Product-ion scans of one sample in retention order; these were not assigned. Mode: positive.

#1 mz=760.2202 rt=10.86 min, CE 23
mz,intensity
184.0733,100
299.0618,23
300.0630,9
301.0585,13
355.0696,6
415.0369,6
417.0355,6
429.0898,7
431.0873,10
505.1063,16

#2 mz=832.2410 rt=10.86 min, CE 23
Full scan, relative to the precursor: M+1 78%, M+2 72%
mz,intensity
144.9620,8
184.0736,18
239.0953,17
281.0519,11
299.0625,32
305.3109,10
355.0699,100
429.0893,16
440.3166,8

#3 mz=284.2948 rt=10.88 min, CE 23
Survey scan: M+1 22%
mz,intensity
284.2947,100

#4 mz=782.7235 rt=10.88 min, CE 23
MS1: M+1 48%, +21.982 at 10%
mz,intensity
102.1276,100
157.1365,18
184.0737,43
327.0406,15
497.4758,17
507.3569,16
599.4975,30
602.2319,16
679.9079,17

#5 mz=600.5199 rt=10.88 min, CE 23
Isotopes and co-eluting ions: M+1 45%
mz,intensity
74.7658,93
86.6060,85
88.7438,100
159.3544,92
193.3059,91
196.4379,87
197.2955,84
205.5639,87
220.2262,87
561.6458,94

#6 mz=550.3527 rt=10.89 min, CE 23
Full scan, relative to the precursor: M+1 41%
mz,intensity
93.0950,87
141.0182,100
198.1652,89
283.0578,92
296.9332,86

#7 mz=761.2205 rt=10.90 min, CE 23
mz,intensity
184.0733,100
185.0772,6
299.0627,7
300.0631,5
301.0583,4
357.0684,4
359.0276,3
417.0339,3
431.0868,4
506.1062,5

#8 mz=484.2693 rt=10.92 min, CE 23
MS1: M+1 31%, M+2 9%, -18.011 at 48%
mz,intensity
89.0597,10
107.9669,11
133.0859,12
184.1831,8
186.9713,8
222.7454,8
243.0605,8
399.1772,9
467.3566,17
484.2746,100

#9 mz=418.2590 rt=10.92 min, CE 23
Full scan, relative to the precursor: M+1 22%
mz,intensity
93.8802,91
170.9980,91
224.7585,100
291.9227,100

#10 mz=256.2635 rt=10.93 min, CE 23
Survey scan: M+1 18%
mz,intensity
256.1861,1
256.2632,100

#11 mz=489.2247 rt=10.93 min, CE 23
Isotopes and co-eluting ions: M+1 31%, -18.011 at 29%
mz,intensity
69.0799,1
72.0869,1
98.0061,1
103.0296,1
254.7874,1
314.0115,1
377.1896,2
433.2509,2
456.5221,1
489.2251,100

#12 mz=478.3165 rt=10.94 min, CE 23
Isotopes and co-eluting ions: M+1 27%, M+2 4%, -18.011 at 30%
mz,intensity
255.2270,100
302.8380,99
327.2503,99
341.9753,98

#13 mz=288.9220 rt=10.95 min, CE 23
mz,intensity
90.9768,77
220.9345,100
261.3035,25

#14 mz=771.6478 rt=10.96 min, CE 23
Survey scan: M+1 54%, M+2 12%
mz,intensity
122.8730,1
126.8801,1
184.0730,1
272.2524,1
489.3930,1
543.4371,2
553.1156,1
571.4627,1
761.5909,1
771.6470,100

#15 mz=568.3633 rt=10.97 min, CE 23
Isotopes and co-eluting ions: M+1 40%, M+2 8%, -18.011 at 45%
mz,intensity
78.0033,57
96.0096,53
202.0658,89
202.0889,100
389.8168,67
390.8292,57
465.8661,63
483.2710,77

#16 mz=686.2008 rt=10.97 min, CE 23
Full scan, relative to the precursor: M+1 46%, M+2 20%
mz,intensity
221.0843,14
239.0952,11
355.0695,43
356.0706,22
357.0677,33
359.0287,22
361.0261,21
429.0880,34
430.0894,32
431.0869,100

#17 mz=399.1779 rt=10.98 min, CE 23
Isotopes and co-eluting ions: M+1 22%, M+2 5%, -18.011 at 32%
mz,intensity
116.1067,1
134.1173,2
202.0655,1
380.3517,1
381.3551,1
399.1777,100

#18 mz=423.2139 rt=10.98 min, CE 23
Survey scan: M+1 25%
mz,intensity
51.0004,2
86.0847,2
89.0596,2
90.9509,1
119.9539,2
202.0890,3
263.1093,1
423.2144,100

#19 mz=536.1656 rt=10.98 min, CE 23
mz,intensity
61.0596,23
195.0083,24
202.0656,40
235.0432,22
240.9011,25
281.0514,37
299.0616,100
359.0291,24
415.0362,43
503.1070,48

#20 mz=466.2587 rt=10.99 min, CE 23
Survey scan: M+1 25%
mz,intensity
63.0334,81
100.0000,100
181.9810,90
259.9327,81
263.7943,91
459.8487,90

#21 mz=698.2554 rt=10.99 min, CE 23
mz,intensity
102.1277,100
221.0842,49
239.0948,54
295.1030,62
369.1222,79
397.3318,41
425.3631,42
481.4253,36
509.4560,67
537.4877,32

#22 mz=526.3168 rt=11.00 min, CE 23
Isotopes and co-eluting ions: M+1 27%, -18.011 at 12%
mz,intensity
95.8815,57
103.0468,52
216.9496,54
281.8594,52
314.6587,60
322.2026,51
327.2021,70
335.1790,48
338.2885,56
441.2257,100

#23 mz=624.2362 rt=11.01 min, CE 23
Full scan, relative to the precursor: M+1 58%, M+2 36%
mz,intensity
203.0710,70
217.8996,72
239.0550,100
295.1030,99
369.1214,74
427.0038,76

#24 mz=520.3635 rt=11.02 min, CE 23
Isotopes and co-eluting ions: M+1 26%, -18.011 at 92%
mz,intensity
264.2676,100
418.8864,89
434.1106,78
437.0140,88

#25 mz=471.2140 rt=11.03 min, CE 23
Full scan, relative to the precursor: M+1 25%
mz,intensity
75.9274,4
126.1369,4
209.0072,4
275.8718,4
291.7057,5
405.3217,5
471.2140,100

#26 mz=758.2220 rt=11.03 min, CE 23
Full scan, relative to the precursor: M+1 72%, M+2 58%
mz,intensity
184.0732,27
239.0955,15
281.0510,30
299.0616,100
341.0185,12
355.0701,35
359.0287,37
415.0371,42
429.0885,58
503.1071,47

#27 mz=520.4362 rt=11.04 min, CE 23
mz,intensity
109.0516,84
128.0158,100
278.0886,89
365.8187,89
413.2939,87
501.9642,98

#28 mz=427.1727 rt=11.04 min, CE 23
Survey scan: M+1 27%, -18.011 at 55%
mz,intensity
155.1429,3
173.8482,3
240.0566,3
251.1514,3
400.0246,3
427.1725,100

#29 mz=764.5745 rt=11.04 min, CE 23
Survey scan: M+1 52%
mz,intensity
87.9533,5
102.1276,100
182.8610,6
254.3094,5
322.9652,5
379.2633,4
597.0270,6
607.3901,20
619.1004,6
663.4523,20

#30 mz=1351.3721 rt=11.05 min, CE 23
mz,intensity
221.0846,48
225.0435,38
239.0958,53
281.0515,26
299.0623,40
355.0697,100
356.0712,25
359.0294,36
429.0887,56
430.0903,39

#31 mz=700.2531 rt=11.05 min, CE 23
mz,intensity
75.9545,43
102.1276,100
132.9594,50
155.8591,46
303.0312,45
355.0699,48
510.4581,70
538.4901,69
563.8530,45

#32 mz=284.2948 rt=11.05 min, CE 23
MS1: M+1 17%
mz,intensity
284.2946,100

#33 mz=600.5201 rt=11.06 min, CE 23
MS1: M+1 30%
mz,intensity
63.6691,100
98.8682,100
109.1112,83
175.4921,89
182.5275,89
213.5811,93
351.3619,97

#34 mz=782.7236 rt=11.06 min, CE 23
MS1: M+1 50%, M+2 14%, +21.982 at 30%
mz,intensity
102.1276,100
133.0930,19
184.0735,64
477.0285,18
599.4979,27
723.4982,35
776.1859,20

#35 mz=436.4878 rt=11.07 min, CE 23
mz,intensity
78.9814,2
85.1113,2
155.1205,2
181.1080,2
436.4876,100

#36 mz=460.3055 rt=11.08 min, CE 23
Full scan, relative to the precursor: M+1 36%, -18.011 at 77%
mz,intensity
76.8866,73
84.8896,70
136.0140,100
289.8105,76
297.8383,75

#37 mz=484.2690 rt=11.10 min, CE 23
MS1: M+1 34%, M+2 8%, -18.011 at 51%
mz,intensity
89.0598,16
133.0860,16
288.8142,10
353.1646,8
399.1772,14
467.3571,10
484.2749,100

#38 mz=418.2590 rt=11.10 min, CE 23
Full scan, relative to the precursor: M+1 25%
mz,intensity
54.9004,100
74.9835,81
83.9021,95
114.9551,77
181.0909,77
267.8372,83
306.7057,86
373.4514,74
391.0727,89
418.2603,85

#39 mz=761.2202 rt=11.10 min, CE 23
mz,intensity
184.0733,100
185.0769,5
299.0625,7
300.0620,5
301.0589,5
360.0309,3
430.0896,3
431.0874,3
504.1079,3
506.1078,4

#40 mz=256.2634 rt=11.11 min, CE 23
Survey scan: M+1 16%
mz,intensity
256.2632,100

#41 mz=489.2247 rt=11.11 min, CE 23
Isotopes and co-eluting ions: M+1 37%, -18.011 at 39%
mz,intensity
104.0412,2
226.9990,1
377.1884,2
416.3981,1
418.9960,2
424.9753,1
433.2529,3
489.2253,100

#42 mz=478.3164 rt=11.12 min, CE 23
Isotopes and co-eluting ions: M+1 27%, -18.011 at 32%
mz,intensity
52.9082,82
84.0556,100
206.1372,82
217.1603,79
250.0881,83
254.8414,84
265.8308,80

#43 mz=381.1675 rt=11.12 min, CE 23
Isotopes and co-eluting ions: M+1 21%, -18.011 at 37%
mz,intensity
276.0065,1
381.1671,100

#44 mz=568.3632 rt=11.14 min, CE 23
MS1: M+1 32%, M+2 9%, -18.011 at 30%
mz,intensity
66.9128,87
102.1199,100
173.9775,84
270.9129,89
298.2408,87
311.3356,83

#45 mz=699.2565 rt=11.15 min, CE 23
mz,intensity
102.1276,100
194.9424,12
290.2049,15
327.3392,13
393.1038,14
397.3336,16
425.3636,22
509.4561,55
537.4849,29
692.4971,15

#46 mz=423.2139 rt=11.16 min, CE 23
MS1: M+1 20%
mz,intensity
89.0596,2
89.9141,2
91.0828,1
251.9112,2
423.2136,100

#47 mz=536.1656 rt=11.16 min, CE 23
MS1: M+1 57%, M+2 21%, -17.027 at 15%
mz,intensity
60.0713,31
66.9885,28
113.9377,27
134.9682,31
281.0510,37
299.0616,100
322.8666,27
503.1077,79

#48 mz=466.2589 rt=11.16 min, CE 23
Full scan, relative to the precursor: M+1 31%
mz,intensity
59.0641,95
63.9530,100
168.8504,85
170.1436,94
217.1257,86
343.9612,90
381.6945,91

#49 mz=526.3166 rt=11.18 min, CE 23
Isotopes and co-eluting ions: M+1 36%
mz,intensity
118.0660,44
148.9842,43
186.8744,37
189.1335,47
199.8129,36
327.2011,92
356.3198,41
381.3398,41
438.5241,42
441.2246,100

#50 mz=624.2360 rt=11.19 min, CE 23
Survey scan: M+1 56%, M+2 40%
mz,intensity
221.0842,90
225.7573,74
259.8424,87
295.1021,100
369.1228,92
448.3806,85

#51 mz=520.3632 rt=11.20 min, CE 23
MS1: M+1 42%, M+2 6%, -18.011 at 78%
mz,intensity
63.0311,79
63.0705,86
87.0735,79
140.8357,81
175.8822,75
241.8210,78
299.0625,99
313.1123,82
324.6583,80
399.9070,100

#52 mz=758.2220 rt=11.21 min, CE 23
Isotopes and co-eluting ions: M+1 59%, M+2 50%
mz,intensity
184.0733,27
221.0846,18
239.0951,23
281.0511,45
299.0617,100
355.0702,43
359.0280,41
415.0366,44
429.0885,70
503.1072,61

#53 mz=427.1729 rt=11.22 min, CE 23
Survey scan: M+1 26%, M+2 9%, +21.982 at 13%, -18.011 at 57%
mz,intensity
80.8757,3
116.9442,2
129.1202,3
141.8357,3
152.1499,3
272.2348,3
327.7927,3
427.1726,100

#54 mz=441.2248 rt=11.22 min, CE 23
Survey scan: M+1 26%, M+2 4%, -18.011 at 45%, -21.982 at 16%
mz,intensity
272.8891,1
441.2245,100

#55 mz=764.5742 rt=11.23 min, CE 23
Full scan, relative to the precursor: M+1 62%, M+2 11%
mz,intensity
102.1277,100
396.4215,5
469.4147,5
485.9625,6
554.0167,5
607.3907,12
646.7614,6
663.4531,27
713.1161,5
746.7754,61

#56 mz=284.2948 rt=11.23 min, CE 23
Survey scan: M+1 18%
mz,intensity
284.2946,100

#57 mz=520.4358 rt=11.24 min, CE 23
mz,intensity
70.9335,73
218.2543,74
243.8914,79
257.9892,100

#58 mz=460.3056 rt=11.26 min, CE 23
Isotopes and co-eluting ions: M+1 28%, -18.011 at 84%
mz,intensity
66.9072,90
109.9571,78
178.1693,100
197.0605,97
306.2865,86
425.9942,79
433.2767,93

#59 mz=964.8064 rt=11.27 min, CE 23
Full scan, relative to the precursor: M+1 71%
mz,intensity
102.1277,100

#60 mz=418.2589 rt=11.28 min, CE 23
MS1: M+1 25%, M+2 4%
mz,intensity
78.0005,86
80.9678,94
91.0119,83
199.0992,87
203.9407,89
299.7454,82
315.1735,100

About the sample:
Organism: Homo sapiens
Acquired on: Thermo Orbitrap Exploris 240
Run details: time: 24 hours post infection; strain: HFF-hTERT fibroblasts; material: cultured fibroblast cells; treatment: HCMV infection (TB40/E-GFP); sample source: Primary human fibroblast cells (HFF)
Project: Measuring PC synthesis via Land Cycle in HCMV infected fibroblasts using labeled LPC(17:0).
